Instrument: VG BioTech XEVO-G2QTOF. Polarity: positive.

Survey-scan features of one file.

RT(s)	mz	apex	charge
7	97.971	5.8e1	-
15	141.958	5.4e1	-
16	97.972	3.4e1	-
16	97.967	1.4e2	-
23	141.956	7.1e1	-
23	141.964	4.6e1	-
26	97.968	9.9e1	-
32	97.968	5.6e1	-
34	97.972	8.1e1	-
40	141.960	8.7e1	-
59	308.091	3.6e2	-
59	130.051	6.0e1	-
84	68.997	6.1e1	-
89	111.005	8.1e1	-
129	163.041	3.2e2	-
137	103.053	7.5e1	-
138	120.081	4.2e2	-
162	163.039	7.4e2	-
168	118.069	1.2e2	-
169	146.061	2.8e2	-
169	118.063	1.8e2	-
178	710.198	5.7e1	-
178	163.040	4.7e1	-
184	89.039	2.8e2	-
184	111.045	4.5e1	-
185	163.039	1.3e4	1
185	89.033	7.0e1	-
185	118.034	6.1e1	-
185	135.044	9.3e2	-
185	355.102	7.8e2	-
185	337.089	5.2e1	-
186	145.028	1.4e3	1
186	117.034	6.4e2	-
187	355.097	5.3e2	-
192	162.029	4.1e1	-
194	135.046	1.1e2	-
194	353.087	2.9e1	-
194	135.040	4.2e1	-
201	145.027	2.2e2	-
201	89.039	6.7e1	-
202	177.054	4.1e2	-
204	163.039	2.1e3	1
204	145.030	2.6e2	-
204	135.041	1.3e2	-
204	180.040	6.4e1	-
211	91.053	1.2e2	-
220	89.039	1.0e2	-
228	147.044	8.0e2	-
228	119.046	2.9e2	-
245	303.050	2.6e3	1
245	145.048	3.7e1	-
270	122.025	6.0e1	-
273	648.218	5.6e2	1
277	705.232	2.2e2	-
279	630.202	2.4e2	-
279	509.197	2.0e2	-
280	510.192	5.9e1	-
282	632.212	2.5e2	-
288	649.216	1.1e3	-
288	650.229	3.4e2	-
303	491.165	1.4e2	-
303	463.171	3.8e1	-
304	527.189	4.8e2	1
304	509.179	4.3e2	-
309	491.150	2.0e2	-
315	608.149	2.4e2	-
316	121.066	2.7e1	-
318	591.159	1.2e3	1
319	493.186	4.0e2	1
320	511.186	2.6e2	-
322	511.197	3.5e2	-
328	626.183	7.9e1	-
328	510.188	6.1e1	-
328	481.172	5.5e1	-
330	625.155	2.7e2	1
330	527.193	2.3e2	-
330	607.158	8.2e1	-
332	625.169	3.7e2	-
333	627.164	1.2e2	-
333	500.185	3.8e1	-
333	499.199	1.7e2	-
333	607.130	7.0e1	-
335	625.133	4.0e1	-
336	527.202	6.0e1	-
341	529.192	6.8e1	-
342	509.181	4.1e2	-
342	491.164	1.1e2	-
343	527.195	1.9e2	-
343	530.207	4.4e1	-
343	510.191	1.2e2	-
344	509.172	2.4e2	-
344	529.204	1.0e2	-
350	465.185	1.4e2	-
352	483.202	1.4e3	1
356	465.199	1.1e2	-
363	491.174	3.0e2	-
383	510.174	6.8e1	-
398	493.186	6.2e2	1
398	187.076	8.2e1	-
741	103.953	5.3e1	-
